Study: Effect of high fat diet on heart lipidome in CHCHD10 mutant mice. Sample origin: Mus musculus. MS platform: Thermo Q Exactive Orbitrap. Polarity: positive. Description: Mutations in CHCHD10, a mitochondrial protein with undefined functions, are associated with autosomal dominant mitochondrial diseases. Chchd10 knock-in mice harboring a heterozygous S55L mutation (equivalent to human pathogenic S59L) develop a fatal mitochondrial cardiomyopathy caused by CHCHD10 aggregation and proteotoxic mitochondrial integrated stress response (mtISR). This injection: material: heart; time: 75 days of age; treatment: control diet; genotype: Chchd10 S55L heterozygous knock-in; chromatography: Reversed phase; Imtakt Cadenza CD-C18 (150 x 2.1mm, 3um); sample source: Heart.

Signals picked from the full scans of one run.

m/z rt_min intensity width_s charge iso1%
939.5414 15.01 4.4e5 12 - -
818.5654 15.03 2.8e6 19 1 50
549.4864 15.03 6.9e5 17 1 37
712.4895 15.03 5.9e5 9 1 60
769.5538 15.03 2.6e5 10 - -
854.5641 15.05 3.4e6 14 1 56
764.5580 15.05 2.6e6 12 1 48
747.5161 15.05 2.6e5 15 1 75
811.5036 15.07 4.5e6 14 1 28
818.5078 15.07 1.4e6 12 1 56
870.5380 15.07 9.4e5 13 1 47
802.5934 15.07 2.7e5 14 - -
796.5136 15.09 4.0e5 30 - -
610.5758 15.09 3.1e5 13 - -
536.1646 15.09 2.4e5 19 - -
826.4760 15.10 1.6e6 13 1 48
626.2136 15.10 9.5e5 20 1 60
647.5019 15.10 4.9e5 13 1 48
848.4568 15.10 2.5e5 12 - -
832.4832 15.12 1.6e6 13 1 54
464.4453 15.12 1.6e6 12 - -
504.4376 15.12 9.4e5 11 1 44
465.4495 15.12 8.3e5 12 1 18
887.5102 15.12 7.2e5 25 1 52
769.4966 15.12 4.7e5 16 1 63
917.4607 15.12 3.5e5 14 - -
639.5006 15.12 2.9e5 15 - -
771.5152 15.12 2.7e5 13 - -
721.5841 15.14 1.0e6 14 1 47
482.4558 15.14 7.3e5 12 1 50
727.5134 15.14 5.9e5 11 1 47
692.5208 15.14 5.0e5 13 1 50
814.4960 15.14 5.0e5 11 1 47
349.3457 15.14 3.5e5 8 - -
711.5396 15.16 2.9e6 11 1 37
792.5154 15.16 1.6e6 15 1 47
731.7374 15.16 8.8e5 9 1 54
520.4119 15.16 2.6e5 9 1 47
643.4530 15.16 2.4e5 12 1 43
760.5117 15.18 2.4e6 13 1 46
814.5586 15.18 4.0e5 5 - -
1103.6780 15.20 4.1e5 12 1 55
766.5362 15.20 2.6e5 11 1 63
705.7213 15.22 6.9e5 7 1 61
447.3457 15.22 3.6e5 20 1 42
703.5719 15.22 2.5e5 13 - -
638.4979 15.24 7.1e5 20 - -
824.5767 15.24 2.8e5 22 - -
760.4844 15.26 2.0e6 9 1 45
679.7056 15.26 6.3e5 6 1 53
776.4600 15.26 4.9e5 7 - -
627.5231 15.26 3.2e5 11 - -
746.5116 15.26 2.8e5 4 - -
340.3564 15.28 2.5e6 10 1 20
790.5713 15.28 1.8e6 16 1 52
810.6004 15.28 1.0e6 15 1 51
905.5023 15.28 8.0e5 22 - -
808.5069 15.28 3.6e5 7 - -
865.5075 15.28 2.6e5 6 - -
889.5257 15.30 3.5e6 19 1 58
872.5339 15.30 1.9e6 20 - -
991.4842 15.30 4.3e5 19 1 42
887.5559 15.30 3.5e5 11 - -
823.5304 15.32 1.3e6 16 - -
862.5066 15.32 6.4e5 19 - -
905.5816 15.32 3.5e5 7 - -
597.4860 15.32 3.3e5 5 - -
805.0495 15.34 2.7e6 13 1 23
786.5274 15.34 1.7e6 14 1 42
802.0434 15.34 1.1e6 8 - -
924.5041 15.34 5.5e5 19 - -
738.5369 15.34 4.5e5 12 - -
805.5915 15.34 2.8e5 9 - -
1195.3277 15.36 1.3e6 9 2 171
840.6224 15.36 1.1e6 20 - -
866.5208 15.36 1.0e6 16 1 45
937.6755 15.36 8.4e5 17 1 66
851.5501 15.36 5.1e5 14 - -
839.5450 15.36 4.0e5 17 - -
874.5415 15.38 8.7e5 28 - -
1184.3385 15.38 7.1e5 12 2 173
869.5298 15.38 6.6e5 9 - -
753.5264 15.38 4.7e5 10 - -
852.5568 15.40 5.1e6 15 1 47
793.5574 15.40 1.3e6 14 2 76
569.5405 15.40 1.2e6 12 - -
884.5313 15.40 1.1e6 15 - -
763.5106 15.40 8.7e5 15 - -
846.5972 15.40 7.6e5 13 - -
801.5378 15.40 5.2e5 13 - -
941.5365 15.40 5.1e5 15 - -
822.5268 15.42 3.8e6 17 - -
792.5467 15.42 6.8e5 16 - -
791.5345 15.42 6.1e5 10 - -
878.5720 15.43 4.5e6 15 1 53
861.5451 15.43 2.1e6 14 1 54
718.5379 15.43 1.2e6 21 1 51
826.5982 15.43 7.4e5 24 1 47
883.5318 15.45 1.5e6 19 - -
762.5073 15.45 1.4e6 14 - -
868.5300 15.45 8.1e5 17 - -
875.5427 15.45 4.3e5 21 - -
688.4889 15.47 1.6e6 8 1 31
841.6228 15.47 7.8e5 21 - -
811.5033 15.47 4.0e5 8 - -
410.7605 15.49 3.1e5 6 - -
747.5161 15.51 4.5e6 12 1 44
794.5063 15.51 1.2e6 28 - -
724.6291 15.51 5.3e5 10 - -
838.5332 15.51 5.2e5 13 - -
792.4824 15.51 4.2e5 9 - -
664.5278 15.51 2.9e5 3 - -
844.5808 15.51 2.8e5 13 - -
710.4700 15.51 2.4e5 7 - -
882.5979 15.53 4.4e6 14 1 66
715.5747 15.53 7.7e5 15 1 55
468.5130 15.53 4.8e5 14 - -
651.5333 15.53 2.5e5 10 - -
887.5609 15.55 1.8e6 14 1 49
741.5545 15.55 1.0e6 21 1 34
785.4676 15.55 8.8e5 12 1 45
1024.6744 15.55 4.5e5 9 - -
760.5873 15.55 4.2e5 8 - -
578.5125 15.55 2.8e5 10 - -
1190.6886 15.55 2.7e5 14 - -
904.5883 15.57 3.8e6 13 1 63
627.5334 15.57 3.1e6 12 1 46
720.4955 15.57 1.2e6 12 1 48
1167.7021 15.57 1.1e6 15 1 82
791.4787 15.57 8.5e5 10 - -
618.5109 15.57 7.2e5 21 1 46
554.3923 15.57 6.7e5 17 - -
569.3626 15.57 6.4e5 20 - -
575.4442 15.57 5.2e5 14 - -
909.5444 15.59 1.8e6 12 1 54
1197.7449 15.59 1.4e6 11 1 30
576.4662 15.59 1.3e6 19 1 47
632.5272 15.59 9.9e5 17 1 43
565.4313 15.59 4.4e5 16 - -
931.5268 15.59 3.7e5 8 - -
742.4755 15.59 3.4e5 9 1 36
1046.6579 15.61 6.7e5 12 1 61
313.2729 15.61 4.1e5 16 - -
925.5164 15.61 3.7e5 15 1 43
589.4607 15.61 2.9e5 12 1 42
604.4966 15.61 2.9e5 16 1 40
1189.6853 15.61 2.6e5 13 - -
912.5713 15.61 2.6e5 11 1 58
890.5728 15.63 2.7e6 13 1 55
613.5182 15.63 2.2e6 13 1 45
553.3886 15.63 2.1e6 17 - -
895.5290 15.63 1.6e6 12 1 44
873.5450 15.63 1.6e6 14 - -
796.5747 15.63 9.5e5 19 1 32
592.4603 15.63 5.4e5 14 - -
750.5043 15.63 3.6e5 14 1 53
917.5086 15.63 2.8e5 9 - -
794.5353 15.63 2.6e5 9 - -
570.3661 15.63 2.5e5 14 - -
773.5318 15.65 1.1e6 13 1 53
710.5921 15.65 2.9e5 14 - -
911.5016 15.65 2.6e5 9 1 44
601.5181 15.67 4.6e6 26 1 51
790.5581 15.67 3.5e6 12 1 49
564.4282 15.67 1.2e6 15 - -
569.3838 15.67 4.7e5 14 1 42
811.4795 15.67 4.1e5 11 1 48
890.6490 15.67 3.2e5 11 1 50
816.5879 15.69 3.2e6 13 1 50
814.5362 15.69 3.0e6 13 1 52
795.5120 15.69 2.3e6 16 1 48
788.5570 15.69 2.0e6 13 1 51
728.6033 15.69 5.4e5 15 1 54
836.5159 15.69 5.0e5 8 1 60
822.5970 15.69 3.9e5 13 1 76
585.3582 15.69 3.8e5 12 1 29
817.4945 15.69 3.7e5 11 - -
758.4708 15.69 2.8e5 9 1 49
548.5394 15.69 2.6e5 12 - -
1181.7502 15.71 3.6e6 12 1 68
736.4873 15.71 2.0e6 13 1 40
786.5008 15.75 4.9e6 12 1 48
754.5499 15.75 1.9e6 14 - -
802.4770 15.75 1.6e6 9 1 42
810.5292 15.75 1.3e6 19 1 53
799.5144 15.75 9.1e5 13 1 49
793.5073 15.75 7.0e5 14 - -
752.4617 15.75 5.2e5 10 1 33
916.5889 15.75 4.1e5 9 1 49
516.4254 15.75 3.6e5 16 - -
815.4862 15.75 2.4e5 8 - -
740.5579 15.77 1.6e6 12 - -
623.5020 15.77 4.0e5 9 1 48
788.6116 15.77 3.5e5 6 - -
573.4870 15.77 2.8e5 9 - -
756.4819 15.78 4.3e5 12 - -
768.4917 15.78 2.8e5 9 - -
880.5805 15.80 1.5e6 14 1 53
746.5110 15.80 1.3e6 10 - -
808.4829 15.80 6.7e5 15 1 44
